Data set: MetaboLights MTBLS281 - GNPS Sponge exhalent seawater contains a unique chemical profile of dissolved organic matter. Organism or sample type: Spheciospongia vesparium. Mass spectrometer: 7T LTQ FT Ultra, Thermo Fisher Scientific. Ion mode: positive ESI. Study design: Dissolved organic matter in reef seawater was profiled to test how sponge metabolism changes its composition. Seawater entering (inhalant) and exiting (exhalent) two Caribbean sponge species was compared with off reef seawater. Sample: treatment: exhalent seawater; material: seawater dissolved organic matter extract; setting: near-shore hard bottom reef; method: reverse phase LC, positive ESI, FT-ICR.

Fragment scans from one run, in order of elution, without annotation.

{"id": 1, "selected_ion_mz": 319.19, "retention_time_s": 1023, "m_z": [165.0682,205.2068,215.0886,217.0497,219.0286,227.0879,231.1532,233.0659,235.0825,241.1571,243.1286,245.0889,255.0654,257.1807,259.0066,261.1255,263.0435,265.2898,271.1326,273.0398,274.1945,275.1920,277.0536,283.0492,287.2220,291.1912,301.1841,302.1502], "relInt": [2.4,2.5,2.1,2.3,4.3,3.6,3.5,2.3,3.3,4.2,2.7,3.7,8.1,4.9,7.2,3.8,2.3,2.5,2.4,13.6,3.1,5.8,4.6,14.5,2.2,8.0,100.0,4.2]}

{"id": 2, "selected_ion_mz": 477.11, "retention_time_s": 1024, "m_z": [251.0401,313.0794,329.1934,331.1421,337.0373,349.1855,359.1382,371.3063,394.3164,395.1600,401.2227,405.0290,412.3052,413.1330,414.1200,415.3782,417.1430,423.0959,430.2510,431.1418,432.2081,433.2737,440.1849,441.1112,457.8384,458.4439,459.0673,460.0161], "relInt": [3.3,5.3,3.8,7.5,3.1,5.6,2.5,3.3,2.6,2.2,4.1,2.5,2.5,9.2,3.1,4.7,5.4,3.2,7.5,14.4,5.8,3.5,10.3,27.2,15.9,17.4,100.0,3.5]}

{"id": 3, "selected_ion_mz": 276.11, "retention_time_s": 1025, "m_z": [123.0061,131.9814,159.1426,162.9655,175.0189,176.0011,180.0499,182.1809,190.2446,194.1673,202.0506,203.1951,207.7847,214.1438,216.2025,217.1166,230.0863,231.0902,232.1179,234.1475,240.1292,241.2476,244.0570,246.1788,248.1866,257.2891,258.0860,259.1887], "relInt": [3.0,2.9,3.6,3.5,3.4,2.5,4.2,3.0,4.0,2.8,2.9,3.5,3.6,2.7,8.8,7.3,27.7,4.4,14.4,13.2,3.5,4.6,4.6,3.7,20.7,5.5,100.0,19.3]}

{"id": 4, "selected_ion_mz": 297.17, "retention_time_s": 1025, "m_z": [169.0458,187.0939,197.0435,219.1296,223.0712,225.0034,227.0468,233.2080,237.0875,238.9933,241.1320,243.1954,251.0809,252.1215,253.2339,255.1611,261.1298,265.0378,269.1289,278.1253,279.0600,280.2217], "relInt": [4.3,2.6,4.2,2.6,3.1,2.8,7.6,3.1,8.1,2.0,2.6,4.2,16.2,2.7,2.6,5.7,13.3,6.6,6.0,2.8,100.0,6.7]}

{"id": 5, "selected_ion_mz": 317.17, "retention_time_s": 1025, "m_z": [120.9814,189.1597,197.2335,201.1066,211.1091,213.1769,215.1674,219.0882,231.0778,239.1060,241.1036,243.1441,253.1647,257.1292,259.1187,263.2336,271.1828,273.0908,275.1408,281.0398,285.0440,289.2887,299.1508], "relInt": [2.3,3.5,2.7,3.7,2.1,2.2,2.3,3.7,2.9,2.1,2.6,6.2,6.9,8.0,2.8,3.0,18.5,6.8,4.1,12.2,3.4,4.5,100.0]}

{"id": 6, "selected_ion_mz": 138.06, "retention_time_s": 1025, "m_z": [82.0486,95.0197,95.9638,96.9762,108.0132,110.0532,119.9789], "relInt": [2.4,9.1,100.0,23.1,5.1,34.6,22.3]}

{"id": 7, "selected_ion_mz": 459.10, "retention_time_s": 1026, "m_z": [148.9940,175.0545,209.1341,211.1667,223.1649,249.2196,267.0957,277.0869,295.1622,296.1288,313.2105,314.2315,331.2473,332.2719,377.1693,379.0888,381.0534,394.9856,397.0869,405.1913,412.2807,413.0819,414.0390,415.3490,423.0210,431.3040,440.1977,441.1476], "relInt": [5.9,4.9,7.7,5.1,5.9,16.6,8.4,13.7,31.3,17.9,26.4,6.8,6.6,4.9,10.0,5.7,5.6,7.5,9.1,10.8,4.8,17.1,8.9,5.8,33.0,7.0,34.3,100.0]}

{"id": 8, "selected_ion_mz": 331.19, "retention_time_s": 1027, "m_z": [174.9984,187.0412,203.1362,212.9986,239.2506,243.1790,249.1073,257.1864,267.1991,269.2741,271.0435,273.3095,277.2043,285.1184,287.1321,295.1843,303.0822,313.1419,314.1548], "relInt": [3.1,2.1,2.2,2.3,2.1,5.2,3.0,4.2,6.1,4.2,5.7,2.7,2.9,12.7,5.4,18.2,5.4,100.0,2.2]}

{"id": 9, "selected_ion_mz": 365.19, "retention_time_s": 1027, "m_z": [187.0119,209.2316,220.1825,275.2594,279.0760,283.0453,287.0195,291.1061,301.2111,303.1460,305.0860,306.2921,307.0890,311.2591,319.1227,320.2638,321.2855,323.2275,329.0672,333.1618,337.1632,346.1879,347.1055,348.0030], "relInt": [2.1,2.1,4.1,2.7,49.4,4.4,3.1,2.2,7.5,3.2,6.1,2.3,2.4,5.3,14.7,2.9,2.6,3.0,21.9,3.6,6.5,9.6,100.0,5.8]}

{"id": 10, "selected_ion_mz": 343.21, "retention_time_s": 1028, "m_z": [152.9671,154.9590,170.8458,187.0399,215.0874,216.0445,243.0426,251.0312,257.1757,265.0716,269.2018,279.1173,283.1235,287.0408,297.0564,298.2538,298.9924,301.0910,306.1259,307.0760,310.8449,314.9966,322.1714,325.0011,325.8312], "relInt": [4.4,3.7,4.5,2.2,2.1,2.0,7.3,2.9,3.8,2.2,7.0,4.7,7.8,3.7,15.2,4.5,8.4,2.4,2.1,11.4,2.6,2.4,2.1,100.0,5.1]}

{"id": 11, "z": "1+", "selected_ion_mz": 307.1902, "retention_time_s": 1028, "m_z": [135.0363,157.1006,179.1215,225.0495,229.1121,233.1470,245.0425,247.0912,248.9873,261.0356,263.0440,265.1971,271.0738,277.1108,278.9852,288.0786,289.1203,289.9446], "relInt": [2.1,3.3,2.9,2.1,2.6,4.6,3.6,8.3,2.9,15.4,3.4,2.6,12.9,2.3,5.2,3.5,100.0,5.2]}

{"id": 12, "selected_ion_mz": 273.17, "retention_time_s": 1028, "m_z": [123.0415,137.1313,152.8635,163.0473,173.0106,175.1335,179.1700,181.2002,185.0200,187.0762,189.1277,195.1248,197.1817,199.0551,201.2427,203.1839,213.0588,217.1438,219.0421,227.0670,229.0699,231.1269,237.0584,241.1248,245.1290,255.1261,255.9840], "relInt": [2.7,2.0,2.3,2.2,3.7,2.0,2.1,3.0,3.2,2.7,4.7,3.2,3.0,5.6,3.6,3.0,15.8,4.4,3.2,17.8,8.4,13.5,10.5,4.0,12.5,100.0,3.1]}

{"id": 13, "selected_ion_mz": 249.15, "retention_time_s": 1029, "m_z": [115.0613,121.0426,149.0666,160.9907,162.9942,172.9203,175.0966,177.0864,185.1395,189.1050,191.0840,193.0250,203.0964,205.1154,207.0669,213.1848,220.0674,221.0753,231.0433,231.8670], "relInt": [3.0,2.0,2.3,3.5,2.2,10.9,5.9,2.8,2.9,12.6,3.4,12.2,17.9,6.8,7.4,4.7,2.3,10.7,100.0,3.2]}

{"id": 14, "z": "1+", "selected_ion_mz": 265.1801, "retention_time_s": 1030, "m_z": [159.0184,187.0580,190.9064,193.0100,201.2277,205.1161,206.0367,219.0543,220.9942,223.1253,229.0948,233.0606,237.1757,247.0684,248.0098,250.1847], "relInt": [2.4,11.1,2.1,2.1,6.7,72.5,2.8,15.3,6.6,3.8,3.3,4.8,6.4,100.0,3.0,2.8]}

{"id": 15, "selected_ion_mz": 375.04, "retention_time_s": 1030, "m_z": [149.0699,188.1882,207.1803,247.0652,311.2364,314.1487,315.1800,328.1514,329.1868,330.2107,330.9974,339.1539,356.1859,357.0369], "relInt": [2.6,2.0,2.3,100.0,2.5,2.2,3.7,3.5,7.2,2.4,2.3,3.8,10.8,34.0]}

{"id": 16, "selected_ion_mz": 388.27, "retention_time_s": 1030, "m_z": [158.9903,227.2251,261.1171,279.1082,281.0779,282.6967,297.1597,300.1972,302.0895,306.2214,307.1606,310.2200,314.1462,323.3047,324.1021,324.9756,326.2920,334.1156,341.6935,342.3247,343.0449,345.3802,352.1858,353.2444,356.2359,360.3347,370.2061,371.1833], "relInt": [3.6,10.1,7.1,2.7,5.5,3.1,3.6,6.4,2.8,6.0,5.2,5.0,3.6,2.8,4.4,24.4,6.4,11.1,4.5,14.5,24.4,5.8,9.1,5.3,4.1,6.4,100.0,19.8]}

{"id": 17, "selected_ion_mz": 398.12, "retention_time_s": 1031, "m_z": [138.9375,251.9773,253.0627,271.1102,298.1761,334.8062,335.3621,338.2602,339.1105,340.1976,352.0351,352.8760,354.2483,361.7166,362.3332,362.9981,370.1560,379.1338,380.0091,380.9570], "relInt": [30.9,6.7,7.9,4.6,2.7,2.9,4.8,3.2,5.7,2.4,4.1,22.9,3.3,3.7,4.8,5.1,8.2,17.5,100.0,18.9]}

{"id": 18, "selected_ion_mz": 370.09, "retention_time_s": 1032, "m_z": [139.0344,187.1588,197.1207,201.1914,215.1258,225.1467,229.1787,243.0544,244.1907,269.8306,277.1426,288.3383,292.9980,296.2050,305.3305,307.0127,308.2023,315.1401,323.0197,324.1883,325.1762,326.3920,333.2535,334.0852,342.3396,351.1389,352.1858,352.9445], "relInt": [46.2,28.7,4.4,6.3,12.0,18.5,8.2,19.5,9.9,4.2,4.8,12.1,5.3,4.6,6.5,16.0,6.1,4.6,9.2,8.9,33.1,10.1,13.6,20.9,8.3,65.4,100.0,60.1]}

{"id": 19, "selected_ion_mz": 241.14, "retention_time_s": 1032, "m_z": [98.9944,120.9962,135.0323,149.0619,153.1261,162.9107,167.2044,177.0517,179.2267,181.0921,185.1531,195.1335,196.9513,199.0391,205.0288,209.1111,213.1467,223.0158,224.0795], "relInt": [2.2,28.1,22.4,2.0,2.2,11.0,2.8,4.6,2.3,30.7,2.8,10.9,2.9,10.1,46.2,4.9,6.2,100.0,3.2]}

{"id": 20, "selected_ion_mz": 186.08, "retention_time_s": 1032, "m_z": [97.9729,126.0073,127.0748,138.1093,140.0408,141.8522,144.0044,157.0195,167.9398,169.1666], "relInt": [2.8,28.3,2.9,6.8,10.1,4.1,31.6,3.3,100.0,5.7]}

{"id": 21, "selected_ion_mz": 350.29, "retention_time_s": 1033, "m_z": [181.1901,204.0926,231.2151,238.2295,246.9881,250.1631,263.2187,264.1320,268.1944,269.0717,270.9669,287.2351,290.3080,291.0490,297.1334,304.0402,305.0610,306.0889,307.0645,308.0085,309.1307,314.1395,315.2191,318.1198,322.1825,323.0770,332.1459,333.0020], "relInt": [4.1,4.2,4.1,3.3,4.0,4.1,3.5,3.7,11.7,5.0,4.1,3.7,3.5,6.8,5.3,10.4,11.8,9.7,5.1,7.5,4.0,17.0,8.7,9.1,5.0,5.9,100.0,37.7]}

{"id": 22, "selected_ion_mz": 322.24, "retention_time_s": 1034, "m_z": [227.1997,231.1425,233.2275,238.1293,245.1331,260.2218,262.1358,263.1233,268.2181,276.0905,277.0327,286.1415,293.9457,304.1133,305.0413], "relInt": [4.9,6.1,9.2,2.4,2.7,2.8,3.6,13.5,2.0,7.4,3.2,10.8,2.0,100.0,9.2]}

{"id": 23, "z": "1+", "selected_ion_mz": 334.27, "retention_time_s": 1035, "m_z": [234.1702,252.1815,269.1589,270.1403,280.1857,289.0266,298.1088,306.1714,316.1474,317.1850], "relInt": [2.8,3.3,5.6,46.2,4.8,2.2,58.6,2.2,100.0,6.2]}

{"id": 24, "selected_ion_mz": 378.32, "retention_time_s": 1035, "m_z": [251.0488,269.3053,297.1346,315.0837,317.9281,319.3026,332.1693,333.0114,345.2693,360.1220,361.0533], "relInt": [3.1,3.0,3.9,9.0,3.0,2.6,4.8,100.0,2.1,26.2,19.2]}

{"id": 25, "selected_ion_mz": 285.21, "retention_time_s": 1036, "m_z": [145.1237,171.1175,187.1974,205.2093,207.1616,214.8082,217.1525,223.0811,225.0232,227.0750,231.0922,239.1018,240.1294,243.0831,249.1173,253.0630,257.1052,258.1717,266.2273,267.0547,267.9753], "relInt": [2.0,2.9,2.2,3.1,2.5,2.3,2.3,2.8,7.5,2.7,2.7,12.5,2.3,6.0,13.1,3.9,9.8,2.2,2.7,100.0,3.6]}

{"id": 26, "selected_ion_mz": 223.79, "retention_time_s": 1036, "m_z": [108.9361,121.1028,124.8795,136.9753,138.9700,148.1666,149.0553,150.0032,150.9557,153.0915,163.0174,163.9832,165.0694,167.1789,172.1301,177.0756,178.0109,179.0937,181.0739,181.9042,182.9476,187.0462,191.0944,195.0786,196.1982,205.0742,206.1098,207.0732], "relInt": [3.0,3.1,2.4,3.5,5.0,2.3,6.8,2.2,4.8,2.7,77.7,13.1,12.4,3.6,5.3,30.9,7.0,3.5,6.2,2.3,4.8,8.7,2.6,6.9,4.5,100.0,43.4,2.2]}

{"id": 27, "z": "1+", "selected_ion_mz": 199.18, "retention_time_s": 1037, "m_z": [72.1010,74.0494,82.0688,83.0748,83.9737,85.0327,94.1166,95.0225,97.1080,98.1030,108.0532,111.0147,113.9589,115.0885,121.1463,129.0251,139.0831,140.0492,143.0049,153.1235,155.1663,155.8981,156.9447,163.0471,171.1206,181.1147,182.0249,184.2009], "relInt": [6.0,8.2,12.5,6.0,5.7,4.7,6.6,10.5,9.7,5.1,4.8,4.6,5.3,8.3,6.0,5.8,12.2,5.3,17.4,17.7,4.5,8.2,31.2,6.2,33.1,100.0,8.9,4.9]}

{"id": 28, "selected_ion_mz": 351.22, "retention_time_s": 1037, "m_z": [193.0630,197.1200,202.9258,219.1204,231.0810,232.1239,233.0470,243.2011,251.1605,263.0716,269.1835,277.0095,287.1838,289.2508,290.7302,291.2615,293.1219,301.1681,305.1404,306.0617,307.1688,308.0041,315.1314,319.0011,323.0281,332.1129,333.0426,334.1152], "relInt": [2.4,2.5,3.1,2.3,2.3,5.4,2.4,2.4,2.8,3.1,2.3,3.2,4.8,4.0,2.3,6.6,7.3,2.4,12.2,3.0,3.4,2.7,20.1,3.7,5.0,5.7,100.0,10.3]}

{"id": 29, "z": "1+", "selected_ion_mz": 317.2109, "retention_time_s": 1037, "m_z": [149.0199,150.0670,161.9326,175.0860,176.0269,188.1228,189.1697,190.0756,202.0438,212.1410,216.2597,228.1720,230.2577,234.1322,244.0754,254.2055,258.0997,262.0790,271.2273,272.1364,273.1272,274.1718,290.2663,300.1468], "relInt": [5.1,4.8,2.2,7.5,8.1,2.3,3.3,2.7,2.3,5.0,3.0,2.3,2.5,3.3,8.1,12.4,2.8,9.4,5.6,100.0,2.6,2.5,4.2,48.2]}

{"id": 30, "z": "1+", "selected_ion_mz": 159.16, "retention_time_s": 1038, "m_z": [56.9955,101.9782,103.0181,116.0512,117.0210], "relInt": [3.0,100.0,32.6,5.3,3.4]}

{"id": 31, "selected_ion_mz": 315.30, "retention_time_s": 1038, "m_z": [158.0948,185.2260,187.1462,202.9914,215.0437,241.1002,251.0498,253.1634,255.1401,269.1218,270.0824,271.0707,273.1269,279.2679,283.1584,287.1689,297.0215,298.0691], "relInt": [100.0,3.8,6.9,2.4,2.4,3.1,2.2,3.0,5.0,24.6,2.8,6.1,5.0,7.0,2.8,6.2,56.3,5.1]}

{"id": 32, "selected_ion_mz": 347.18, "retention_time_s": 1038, "m_z": [191.0368,201.1705,214.1134,220.2055,221.0474,249.2564,255.0992,259.0322,265.0727,269.2043,273.1951,283.2373,285.2830,287.2095,289.0750,291.0363,293.2425,301.1306,311.0445,319.1500,328.2109,329.1289,330.1938], "relInt": [2.5,2.5,5.7,3.4,3.1,3.1,3.0,3.7,10.7,3.3,4.4,4.2,3.3,5.5,4.1,2.3,3.7,14.1,9.8,2.4,4.4,100.0,2.1]}

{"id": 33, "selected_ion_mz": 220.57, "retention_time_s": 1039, "m_z": [93.9662,136.0581,146.1135,150.9865,157.1192,158.9854,159.9819,161.2077,162.1242,163.0280,164.0016,165.1567,174.0424,175.0527,176.0624,177.1353,178.0750,179.0060,185.1131,188.0382,188.9509,192.1065,193.1762,202.0651,203.0550,204.1096,205.0770,205.9580], "relInt": [4.4,5.2,5.2,12.5,4.8,3.6,5.4,16.1,11.0,16.4,12.6,10.0,13.7,24.1,13.2,21.9,27.3,15.5,4.4,4.7,6.9,21.7,46.7,71.8,100.0,16.9,4.4,5.9]}

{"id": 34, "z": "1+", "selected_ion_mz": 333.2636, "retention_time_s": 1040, "m_z": [233.1450,251.0096,269.2062,271.2658,273.2516,279.2290,287.0593,289.2808,297.1075,315.1315,315.7071], "relInt": [3.7,2.7,41.3,2.8,2.2,4.9,12.1,3.9,40.4,100.0,3.2]}

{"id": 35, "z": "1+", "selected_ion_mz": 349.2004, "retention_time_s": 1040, "m_z": [203.0504,235.0095,247.2081,249.0953,260.9837,265.1597,271.1996,275.1196,277.0076,285.2345,287.0732,289.1334,291.0321,303.1132,303.9074,305.1694,313.1217,317.1059,321.2417,330.1641,331.1071,332.0151], "relInt": [2.2,2.1,3.0,2.4,2.5,2.5,3.8,2.9,3.2,3.2,3.3,6.7,4.3,15.5,2.3,5.1,14.8,2.1,3.0,2.6,100.0,2.8]}

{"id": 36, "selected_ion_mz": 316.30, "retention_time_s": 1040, "m_z": [149.1544,158.0836,159.0830,161.1348,175.0767,189.1521,200.9902,215.2393,241.2545,242.2000,243.2495,246.1129,253.1037,256.2030,256.9878,258.1258,260.2667,270.0993,271.1975,274.2594,280.2500,281.1439,285.1202,288.1367,298.1705,299.1050], "relInt": [11.2,69.4,100.0,5.0,9.1,5.2,3.4,3.1,2.4,4.7,3.6,2.2,4.1,2.5,2.8,2.3,4.1,15.1,56.2,3.1,6.0,5.6,2.2,3.1,36.6,3.5]}

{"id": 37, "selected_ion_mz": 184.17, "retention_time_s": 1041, "m_z": [69.9222,86.0064,100.0662,110.0294,112.0502,124.0646,127.9820,141.9853,166.0088], "relInt": [6.3,2.8,2.3,6.6,100.0,7.1,23.4,8.1,23.1]}

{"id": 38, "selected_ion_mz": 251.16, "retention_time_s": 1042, "m_z": [109.0112,119.0488,123.1450,135.1463,137.0847,145.0450,149.0841,150.8801,159.1277,163.0172,173.1208,175.0310,177.1081,179.1970,181.1267,187.0262,189.1018,191.2036,193.0572,195.0612,201.0483,205.1113,207.1981,209.0638,215.0976,223.0851,233.0722,233.7827], "relInt": [3.8,2.8,3.9,2.2,3.1,3.3,2.4,2.1,4.1,2.2,3.0,2.1,4.1,3.6,2.3,4.7,3.7,8.2,13.4,2.3,2.9,16.8,3.7,5.0,12.9,2.5,100.0,4.6]}

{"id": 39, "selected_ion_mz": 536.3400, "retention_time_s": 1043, "m_z": [273.1335,401.1747,455.1519,472.5739,473.1698,491.0865,500.2015,501.0517,518.1880,519.0904], "relInt": [14.4,6.1,2.2,2.7,100.0,2.9,2.0,3.2,11.3,5.5]}

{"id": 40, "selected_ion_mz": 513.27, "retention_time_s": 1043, "m_z": [204.9651,241.0565,273.2497,295.1570,296.0776,299.0275,346.9055,365.2608,367.1451,385.2816,386.2737,407.1533,425.3253,441.0790,442.0681,467.0721,468.3443,469.0945,477.0518,495.1479,496.1290], "relInt": [7.8,45.2,2.3,100.0,5.9,2.1,2.5,2.4,2.5,4.4,2.8,2.0,2.4,22.3,2.4,5.5,3.7,5.5,14.4,50.1,4.1]}

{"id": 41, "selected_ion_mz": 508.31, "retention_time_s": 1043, "m_z": [381.1842,428.1228,463.2149,472.0529,473.0971,475.8438,481.1429,490.0940,490.9798], "relInt": [5.3,2.4,3.6,3.8,100.0,3.0,2.4,23.8,40.9]}

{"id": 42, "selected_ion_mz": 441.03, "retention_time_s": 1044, "m_z": [237.0603,251.1650,282.9125,294.1767,295.0298,313.3109,314.1847,325.1591,339.2858,341.2674,353.1751,376.9090,381.2009,387.2282,394.2369,395.0497,396.2152,397.2010,404.2856,405.0714,406.2070,408.1365,408.8977,411.9279,413.1656,422.2440,423.1449,424.0059], "relInt": [4.1,3.6,3.7,4.3,3.7,8.1,3.9,5.0,4.5,3.9,3.7,8.8,9.5,5.0,5.0,24.1,4.3,10.7,4.4,17.3,4.1,7.3,4.1,3.8,5.7,52.3,100.0,6.0]}

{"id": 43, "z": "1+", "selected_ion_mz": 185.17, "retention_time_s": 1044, "m_z": [55.9310,69.9756,71.0620,85.9992,87.0276,100.0020,101.0412,110.1219,111.0302,112.0576,112.9937,124.9631,128.0133,129.0503,142.0024,143.0291,155.0790,157.0395,167.1389], "relInt": [3.0,6.7,4.5,3.5,2.8,2.7,2.1,3.0,6.5,55.2,100.0,8.3,11.9,21.5,2.5,4.5,2.0,3.8,39.5]}

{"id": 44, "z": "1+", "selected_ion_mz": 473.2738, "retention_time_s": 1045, "m_z": [183.1109,201.0531,255.0806,273.0848,274.9588,297.1299,327.1355,328.1415,329.1495,345.2040,383.2251,387.0771,399.2058,401.1824,409.1339,410.9021,413.3803,419.1060,426.1343,427.1576,428.1481,429.3058,437.2258,441.1395,454.2576,455.1544,456.0892,464.8320], "relInt": [15.8,33.1,42.1,37.7,3.0,2.5,6.8,2.4,2.3,18.0,5.5,2.1,4.1,74.9,9.5,4.3,6.2,3.9,2.1,13.8,4.9,4.6,18.3,3.3,18.9,100.0,4.0,3.2]}

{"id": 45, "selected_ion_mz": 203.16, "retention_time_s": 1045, "m_z": [95.1257,104.9926,109.0588,118.9912,125.0494,133.1454,139.0778,143.0776,145.1034,146.9982,156.9736,159.1196,161.0999,170.9905,175.0898,185.0667,188.1976], "relInt": [3.2,4.5,2.8,4.9,2.1,9.1,8.9,5.5,4.7,15.1,100.0,9.3,27.1,11.1,27.9,52.6,2.1]}

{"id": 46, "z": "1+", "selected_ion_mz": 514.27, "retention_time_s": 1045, "m_z": [205.0450,240.9924,242.1688,273.1092,295.0897,296.1800,297.2846,328.0106,387.0890,441.2342,442.1428,468.5323,470.2494,478.3818,479.2021,495.2292,496.1558,497.1313], "relInt": [6.0,46.9,9.8,5.6,100.0,39.5,2.8,2.6,5.2,21.1,7.8,4.1,4.5,4.2,4.0,2.7,31.8,9.6]}

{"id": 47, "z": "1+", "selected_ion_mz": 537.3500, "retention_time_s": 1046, "m_z": [201.1522,255.0592,273.1475,273.9822,401.2886,402.1686,408.9958,455.2983,455.9297,456.4640,473.2010,474.1909,490.9078,492.1821,493.1266,501.1954,501.9165,518.4855,519.1897,520.2339], "relInt": [4.6,3.3,19.6,7.5,5.1,6.5,2.2,2.5,2.7,2.4,77.4,100.0,2.5,3.2,3.2,14.9,2.8,2.1,49.0,7.2]}

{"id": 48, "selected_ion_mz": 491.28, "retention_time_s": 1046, "m_z": [285.1759,299.1146,304.9420,334.2644,363.2891,377.2386,379.1125,391.0742,395.3166,409.1422,411.0654,417.3459,429.2808,431.2263,433.1466,437.1501,444.8324,445.3489,447.3055,455.0933,456.0002,458.8371,464.1118,473.1382,474.0555], "relInt": [3.0,2.1,2.5,2.1,6.4,2.4,2.1,3.5,2.9,2.8,2.3,4.6,5.0,4.9,3.8,3.5,3.1,5.4,7.1,23.0,2.1,6.7,2.4,100.0,13.1]}

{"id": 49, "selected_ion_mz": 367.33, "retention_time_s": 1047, "m_z": [184.1569,191.1933,213.2138,221.1346,236.9804,239.1446,240.9632,269.2383,289.2406,293.1724,295.2493,298.0909,303.1908,305.2131,307.1870,321.1322,322.0372,323.2087,331.1744,332.2175,339.2621,349.1000,350.0656], "relInt": [67.3,2.2,2.1,3.2,2.1,2.3,2.9,2.3,2.2,2.0,2.3,2.4,6.8,3.1,9.0,6.6,2.6,4.0,11.6,3.3,6.8,100.0,11.4]}

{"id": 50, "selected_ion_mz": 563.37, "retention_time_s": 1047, "m_z": [213.1067,407.4064,417.0906,428.7828,435.2091,447.2697,460.7982,475.1007,477.1153,481.1860,487.8628,499.1617,501.1025,503.1263,505.3219,506.3709,509.1651,516.9003,517.4200,518.2866,519.3720,520.1973,527.1920,528.1873,531.8895,545.1459,546.0964,553.8020], "relInt": [3.1,3.1,5.9,6.3,4.1,3.4,3.6,5.1,3.0,10.1,3.0,4.8,9.1,8.6,11.3,3.2,8.9,11.8,6.3,4.0,7.4,3.3,29.7,3.1,3.9,100.0,28.8,4.4]}

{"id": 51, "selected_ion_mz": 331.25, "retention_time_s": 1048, "m_z": [203.0108,204.0509,249.0683,267.1322,271.1875,277.1604,285.1316,287.2563,295.1225,299.0513,313.0858,331.2484], "relInt": [3.4,2.3,3.1,24.5,2.3,2.8,15.8,2.1,8.9,2.3,100.0,2.1]}
